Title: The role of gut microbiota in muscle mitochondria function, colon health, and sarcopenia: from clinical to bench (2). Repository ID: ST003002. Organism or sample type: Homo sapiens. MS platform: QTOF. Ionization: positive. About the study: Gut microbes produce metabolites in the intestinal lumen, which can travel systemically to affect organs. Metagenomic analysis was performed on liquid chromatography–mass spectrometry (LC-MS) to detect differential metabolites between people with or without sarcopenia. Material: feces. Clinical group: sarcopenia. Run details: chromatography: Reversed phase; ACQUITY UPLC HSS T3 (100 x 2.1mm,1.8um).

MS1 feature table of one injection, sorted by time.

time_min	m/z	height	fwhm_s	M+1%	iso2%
1.00	142.1	1.2e3	4	-	-
1.00	55.1	1.0e3	3	-	-
1.00	149.0	3.9e2	4	-	-
1.00	198.1	3.7e2	3	-	-
1.01	250.0	5.3e2	7	-	-
1.01	91.0	5.3e2	6	-	-
1.02	117.1	9.8e2	3	-	-
1.02	144.1	3.8e2	2	-	-
1.02	78.0	3.6e2	6	-	-
1.02	85.0	3.4e2	6	-	-
1.02	273.0	3.0e2	8	-	-
1.02	98.5	5.1e2	8	-	-
1.02	69.1	4.1e2	4	-	-
1.02	82.0	3.0e2	3	-	-
1.03	158.1	1.4e3	5	-	-
1.03	155.1	1.1e3	3	-	-
1.03	197.1	6.9e2	2	-	-
1.03	102.1	4.8e2	7	-	-
1.03	194.0	2.8e2	2	-	-
1.04	171.1	6.8e2	3	-	-
1.04	276.2	5.9e2	4	-	-
1.04	140.1	5.9e2	8	-	-
1.04	269.1	4.7e2	9	-	-
1.05	99.1	7.7e2	2	-	-
1.05	167.1	5.0e2	2	-	-
1.05	238.1	4.8e2	3	-	-
1.05	257.1	3.8e2	2	-	-
1.05	105.1	2.9e2	7	-	-
1.06	224.1	1.1e3	3	-	-
1.07	491.2	8.6e2	5	-	-
1.07	260.2	5.8e2	9	-	-
1.07	93.0	3.4e2	2	-	-
1.08	187.2	1.2e3	3	-	-
1.08	205.1	5.0e2	5	-	-
1.09	151.1	8.3e2	5	-	-
1.09	185.1	6.3e2	4	-	-
1.10	212.1	8.1e2	1	-	-
1.11	189.1	1.6e3	4	-	-
1.11	210.1	9.4e2	3	-	-
1.11	190.1	9.3e2	1	-	-
1.11	144.1	7.6e2	6	-	-
1.11	129.1	3.5e2	2	-	-
1.12	94.1	7.1e2	6	-	-
1.12	235.1	4.7e2	3	-	-
1.12	112.1	1.7e3	5	-	-
1.12	179.1	1.6e3	3	-	-
1.12	183.1	1.5e3	3	-	-
1.12	226.1	1.4e3	4	-	-
1.12	195.1	1.2e3	4	-	-
1.12	260.2	1.1e3	3	-	-
1.12	203.1	1.0e3	4	-	-
1.12	158.1	1.0e3	3	-	-
1.12	233.1	9.2e2	2	-	-
1.12	455.2	8.6e2	2	-	-
1.12	164.1	8.2e2	2	-	-
1.12	78.0	7.8e2	2	-	-
1.12	56.1	7.6e2	2	-	-
1.12	326.1	7.6e2	3	-	-
1.12	108.0	6.9e2	2	-	-
1.12	228.1	6.5e2	4	-	-
1.12	110.1	6.4e2	4	-	-
1.12	228.1	6.1e2	2	-	-
1.12	192.1	5.8e2	3	-	-
1.12	198.1	5.0e2	10	-	-
1.12	244.1	4.9e2	6	-	-
1.12	290.1	4.4e2	2	-	-
1.12	255.1	4.0e2	2	-	-
1.12	332.2	3.8e2	2	-	-
1.12	121.1	3.7e2	3	-	-
1.12	194.1	3.5e2	2	-	-
1.13	123.0	1.7e3	3	-	-
1.13	274.1	1.2e3	2	-	-
1.13	128.1	1.2e3	2	-	-
1.13	231.1	1.2e3	3	-	-
1.13	116.1	1.1e3	3	-	-
1.13	258.1	1.1e3	3	-	-
1.13	240.1	1.0e3	4	-	-
1.13	119.0	8.5e2	2	-	-
1.13	289.1	8.4e2	3	-	-
1.13	199.1	8.1e2	2	-	-
1.13	268.1	7.8e2	3	-	-
1.13	282.1	7.7e2	2	-	-
1.13	91.1	7.7e2	3	-	-
1.13	80.0	7.5e2	2	-	-
1.13	254.1	7.3e2	4	-	-
1.13	276.1	7.0e2	3	-	-
1.13	436.2	6.6e2	3	-	-
1.13	198.1	6.5e2	3	-	-
1.13	344.2	5.6e2	3	-	-
1.13	200.1	5.4e2	4	-	-
1.13	146.2	5.0e2	5	-	-
1.13	208.1	4.9e2	4	-	-
1.13	270.1	4.8e2	5	-	-
1.13	302.1	4.7e2	2	-	-
1.13	316.1	4.6e2	2	-	-
1.13	188.2	4.6e2	8	-	-
1.13	238.1	4.5e2	4	-	-
1.13	270.1	4.1e2	3	-	-
1.13	318.2	4.0e2	4	-	-
1.13	253.1	3.9e2	6	-	-
1.13	296.1	3.7e2	2	-	-
1.13	273.2	3.7e2	2	-	-
1.13	304.1	3.5e2	3	-	-
1.13	109.1	3.5e2	2	-	-
1.13	423.1	2.7e2	2	-	-
1.13	302.2	2.7e2	2	-	-
1.14	95.1	1.5e3	3	-	-
1.14	200.1	1.4e3	3	20	-
1.14	367.2	1.4e3	2	-	-
1.14	126.1	1.3e3	2	-	-
1.14	256.1	1.2e3	4	-	-
1.14	122.1	1.1e3	3	-	-
1.14	118.1	9.9e2	5	-	-
1.14	330.2	8.9e2	4	-	-
1.14	268.1	8.6e2	3	-	-
1.14	288.2	8.2e2	4	-	-
1.14	360.2	5.9e2	4	-	-
1.14	272.1	5.9e2	5	-	-
1.14	147.0	5.6e2	3	-	-
1.14	346.2	5.2e2	3	-	-
1.14	286.1	3.7e2	3	-	-
1.14	115.1	3.5e2	2	-	-
1.14	327.1	3.3e2	4	-	-
1.14	207.1	3.1e2	4	-	-
1.14	171.1	3.1e2	3	-	-
1.15	157.0	1.6e3	2	-	-
1.15	224.1	1.5e3	4	27	-
1.15	84.0	1.2e3	5	-	-
1.15	130.0	1.1e3	4	-	-
1.15	113.0	9.7e2	2	-	-
1.15	102.1	6.8e2	5	-	-
1.15	269.2	6.7e2	3	-	-
1.15	222.1	6.7e2	7	-	-
1.15	342.2	5.7e2	6	-	-
1.15	251.0	4.5e2	2	-	-
1.15	300.1	4.3e2	4	-	-
1.15	295.1	2.9e2	3	-	-
1.16	237.1	1.2e3	6	-	-
1.16	172.1	7.5e2	3	-	-
1.16	172.0	3.2e2	3	-	-
1.16	166.1	2.9e2	4	-	-
1.16	193.0	1.6e3	5	-	-
1.16	247.1	1.1e3	5	-	-
1.16	232.0	6.1e2	2	-	-
1.16	254.1	5.7e2	5	-	-
1.17	312.1	1.5e3	6	24	-
1.17	326.2	1.1e3	4	-	-
1.17	261.1	8.2e2	4	-	-
1.17	77.0	6.2e2	4	-	-
1.18	103.1	9.0e2	4	-	-
1.18	74.1	5.1e2	5	-	-
1.18	71.0	2.9e2	2	-	-
1.19	181.1	4.5e2	11	-	-
1.19	196.1	4.3e2	13	-	-
1.19	323.0	4.0e2	4	-	-
1.20	305.1	1.6e3	4	-	-
1.20	308.1	8.7e2	5	-	-
1.20	379.2	7.4e2	2	-	-
1.20	447.2	6.9e2	2	-	-
1.20	134.1	6.1e2	7	-	-
1.20	399.1	4.4e2	2	-	-
1.21	376.1	5.6e2	2	-	-
1.21	248.1	5.5e2	6	-	-
1.21	361.2	4.1e2	3	-	-
1.21	211.1	4.0e2	6	-	-
1.21	163.1	3.6e2	6	-	-
1.21	170.1	4.8e2	3	-	-
1.22	292.1	1.1e3	3	-	-
1.22	267.1	5.5e2	8	-	-
1.23	288.1	5.8e2	6	-	-
1.24	236.0	9.0e2	4	-	-
1.24	114.1	5.9e2	5	-	-
1.24	202.0	4.6e2	3	-	-
1.24	124.1	4.2e2	6	-	-
1.25	232.0	1.0e3	4	-	-
1.25	239.0	8.9e2	5	-	-
1.25	279.0	8.6e2	4	-	-
1.25	114.0	5.5e2	6	-	-
1.25	96.1	4.1e2	5	-	-
1.25	294.1	4.1e2	6	-	-
1.26	275.0	6.3e2	2	-	-
1.26	259.0	4.0e2	19	-	-
1.26	240.1	1.4e3	5	-	-
1.26	235.0	1.0e3	4	-	-
1.26	111.0	7.6e2	4	-	-
1.26	217.2	4.9e2	4	-	-
1.26	163.1	4.8e2	7	-	-
1.26	71.0	4.6e2	9	-	-
1.26	258.0	2.8e2	4	-	-
1.27	150.1	1.0e3	8	-	-
1.27	186.0	6.4e2	2	-	-
1.27	217.0	5.7e2	4	-	-
1.27	94.0	4.5e2	9	-	-
1.27	209.1	4.0e2	16	-	-
1.28	72.1	8.8e2	5	-	-
1.28	247.0	8.7e2	3	-	-
1.28	254.1	4.3e2	11	-	-
1.28	207.1	4.1e2	2	-	-
1.28	204.0	4.1e2	4	-	-
1.28	107.0	3.8e2	6	-	-
1.28	206.1	3.4e2	2	-	-
1.29	189.2	1.8e3	3	-	-
1.29	326.2	1.5e3	6	24	-
1.29	186.0	1.2e3	3	-	-
1.29	146.1	1.0e3	5	-	-
1.29	559.1	1.0e3	2	-	-
1.29	318.2	7.0e2	5	-	-
1.29	270.1	5.7e2	5	-	-
1.29	164.1	4.8e2	5	-	-
1.29	367.1	4.7e2	3	-	-
1.29	309.0	3.9e2	2	-	-
1.29	245.2	3.4e2	10	-	-
1.29	268.1	3.2e2	3	-	-
1.30	150.1	1.3e3	3	20	-
1.30	74.1	1.0e3	4	-	-
1.30	406.2	8.7e2	3	-	-
1.30	254.1	7.9e2	6	-	-
1.30	110.0	7.1e2	4	-	-
1.30	269.1	6.8e2	5	-	-
1.30	171.1	6.2e2	8	-	-
1.30	208.1	5.8e2	10	-	-
1.30	265.1	5.1e2	12	-	-
1.30	324.1	4.9e2	8	-	-
1.30	302.2	4.9e2	4	-	-
1.30	77.0	3.9e2	7	-	-
1.30	128.1	3.5e2	4	-	-
1.30	113.0	3.2e2	2	-	-
1.31	264.1	1.6e3	6	-	-
1.31	288.2	1.5e3	7	17	-
1.31	222.1	1.2e3	2	-	-
1.31	256.1	6.9e2	8	-	-
1.31	235.1	5.2e2	7	-	-
1.31	253.1	3.6e2	5	-	-
1.31	207.1	2.6e2	2	-	-
1.31	332.2	1.4e3	3	-	-
1.31	173.1	6.6e2	3	-	-
1.31	111.1	5.1e2	2	-	-
1.31	139.1	3.7e2	13	-	-
1.31	204.1	2.7e2	4	-	-
1.32	127.1	7.5e2	3	-	-
1.32	322.1	7.5e2	4	-	-
1.32	71.0	6.0e2	2	-	-
1.32	135.0	5.4e2	3	-	-
1.32	145.1	5.2e2	29	-	-
1.32	194.1	4.8e2	4	-	-
1.32	382.1	4.2e2	5	-	-
1.32	112.1	3.1e2	10	-	-
1.33	185.1	1.4e3	5	-	-
1.33	222.1	1.1e3	3	-	-
1.33	306.1	1.1e3	4	-	-
1.33	101.0	8.6e2	7	-	-
1.33	122.1	6.3e2	8	-	-
1.33	168.1	4.6e2	3	-	-
1.33	342.2	3.7e2	11	-	-
1.33	344.2	3.7e2	5	-	-
1.33	251.1	3.4e2	9	-	-
1.34	221.1	8.7e2	5	-	-
1.34	212.1	5.9e2	8	-	-
1.34	239.1	5.6e2	3	-	-
1.34	128.0	4.0e2	25	-	-
1.34	252.1	3.7e2	4	-	-
1.34	328.1	3.7e2	7	-	-
1.34	191.0	3.4e2	3	-	-
1.34	114.1	3.3e2	9	-	-
1.34	298.1	2.9e2	8	-	-
1.34	304.1	2.9e2	4	-	-
1.35	130.1	7.4e2	7	-	-
1.35	310.2	5.9e2	7	-	-
1.35	256.1	5.0e2	6	-	-
1.35	199.1	4.4e2	4	-	-
1.35	172.0	4.1e2	6	-	-
1.35	124.1	3.4e2	3	-	-
1.36	196.1	1.2e3	8	-	-
1.36	179.0	4.1e2	18	-	-
1.36	201.2	3.5e2	5	-	-
1.36	283.1	3.1e2	3	-	-
1.36	323.2	3.1e2	5	-	-
1.36	198.1	2.4e2	3	-	-
1.36	98.1	8.5e2	5	-	-
1.36	115.1	6.3e2	4	-	-
1.36	175.1	5.3e2	27	-	-
1.36	162.1	4.0e2	10	-	-
1.36	227.1	3.3e2	5	-	-
1.37	230.1	1.5e3	5	-	-
1.37	217.1	7.9e2	2	-	-
1.37	252.1	7.4e2	5	-	-
1.37	186.1	3.9e2	7	-	-
1.38	189.2	1.5e3	7	-	-
1.38	161.1	7.3e2	16	-	-
1.38	83.0	6.0e2	9	-	-
1.38	226.1	4.9e2	11	-	-
1.38	494.2	4.7e2	6	-	-
1.38	144.1	4.0e2	17	-	-
1.38	200.1	3.8e2	3	-	-
1.39	146.1	7.5e2	3	-	-
1.39	234.1	5.8e2	6	-	-
1.39	96.0	5.1e2	15	-	-
1.39	282.1	3.8e2	9	-	-
1.39	194.1	3.3e2	6	-	-
1.40	151.1	1.2e3	4	-	-
1.40	123.0	9.7e2	3	-	-
1.40	206.1	4.7e2	2	-	-
1.40	69.0	2.7e2	3	-	-
1.41	143.0	7.0e2	6	-	-
1.41	272.1	6.3e2	6	-	-
1.41	195.1	3.6e2	6	-	-
1.41	267.1	6.7e2	5	-	-
1.41	210.1	4.7e2	7	-	-
1.42	153.1	1.7e3	6	-	-
1.42	72.1	1.6e3	15	-	-
1.42	86.1	1.5e3	5	-	-
1.42	94.0	4.0e2	14	-	-
1.43	182.1	1.2e3	3	-	-
1.43	71.0	7.4e2	3	-	-
1.43	146.1	7.0e2	4	-	-
1.44	330.2	1.2e3	10	-	-
1.44	275.1	8.7e2	5	-	-
1.44	291.0	7.3e2	5	-	-
1.44	140.1	4.0e2	6	-	-
1.46	126.1	1.7e3	5	-	-
1.46	143.1	9.1e2	5	-	-
1.46	71.0	7.8e2	8	-	-
1.46	71.0	6.9e2	17	-	-
1.46	97.0	3.4e2	13	-	-
1.46	125.1	2.7e2	3	-	-
1.46	259.2	5.2e2	8	-	-
1.46	236.1	3.6e2	10	-	-
1.47	150.1	9.0e2	5	-	-
1.47	296.1	5.8e2	19	-	-
1.47	191.0	3.9e2	26	-	-
1.48	112.1	6.8e2	6	-	-
1.48	290.1	6.6e2	6	-	-
1.48	204.1	4.7e2	9	-	-
1.48	209.1	3.6e2	11	-	-
1.49	268.1	1.3e3	6	-	-
1.49	198.1	1.2e3	5	-	-
1.49	101.0	6.3e2	3	-	-
1.49	259.1	6.3e2	10	-	-
1.49	239.1	5.6e2	9	-	-
1.49	173.1	3.8e2	4	-	-
1.50	166.1	1.6e3	6	-	-
1.50	95.1	8.5e2	7	-	-
1.50	230.2	8.0e2	5	-	-
1.50	174.1	7.8e2	6	-	-
1.50	135.0	6.7e2	6	-	-
1.50	110.0	4.3e2	7	-	-
1.50	109.0	2.6e2	9	-	-
1.51	203.1	1.2e3	9	-	-
1.51	306.1	5.0e2	4	-	-
1.51	125.0	4.8e2	17	-	-
1.51	240.1	3.9e2	7	-	-
1.51	273.1	2.7e2	2	-	-
1.52	181.1	5.0e2	12	-	-
1.52	219.1	4.2e2	2	-	-
1.52	283.1	4.2e2	14	-	-
1.52	208.1	3.9e2	13	-	-
1.53	192.1	1.0e3	2	-	-
1.53	248.0	6.4e2	2	-	-
1.53	158.1	3.6e2	7	-	-
1.53	74.9	2.9e2	4	-	-
1.54	184.1	5.7e2	3	-	-
1.54	273.1	5.1e2	3	-	-
1.54	288.0	3.1e2	3	-	-
1.54	326.2	3.0e2	4	-	-
1.55	302.2	7.8e2	8	-	-
1.55	206.0	7.4e2	4	-	-
1.55	247.0	4.6e2	4	-	-
1.55	384.2	4.6e2	11	-	-
1.55	253.1	4.6e2	17	-	-
1.55	69.5	4.4e2	5	-	-
1.55	147.0	4.0e2	4	-	-
1.55	247.1	2.9e2	5	-	-
1.56	273.2	1.2e3	3	-	-
1.56	219.1	1.2e3	2	-	-
1.56	83.0	1.2e3	26	-	-
1.56	192.1	1.6e3	5	-	-
1.56	77.0	3.9e2	5	-	-
1.56	242.1	3.8e2	8	-	-
1.56	122.1	3.4e2	8	-	-
1.56	308.1	3.2e2	6	-	-
1.56	276.1	2.9e2	4	-	-
1.57	232.1	1.7e3	6	-	-
1.57	248.0	1.1e3	5	-	-
1.57	194.1	9.3e2	5	-	-
1.57	254.1	5.7e2	9	-	-
1.57	118.1	5.6e2	16	-	-
1.57	101.0	5.6e2	13	-	-
1.57	150.1	5.3e2	9	-	-
1.57	91.1	5.0e2	10	-	-
1.57	358.2	4.0e2	14	-	-
1.57	318.2	2.8e2	3	-	-
1.57	222.1	2.7e2	3	-	-
1.58	146.1	1.7e3	5	-	-
1.58	245.2	7.1e2	5	-	-
1.58	256.1	6.9e2	6	-	-
1.58	120.1	4.5e2	9	-	-
1.58	103.1	4.5e2	7	-	-
1.58	409.2	3.7e2	3	-	-
1.58	349.2	3.5e2	5	-	-
1.58	284.1	3.0e2	4	-	-
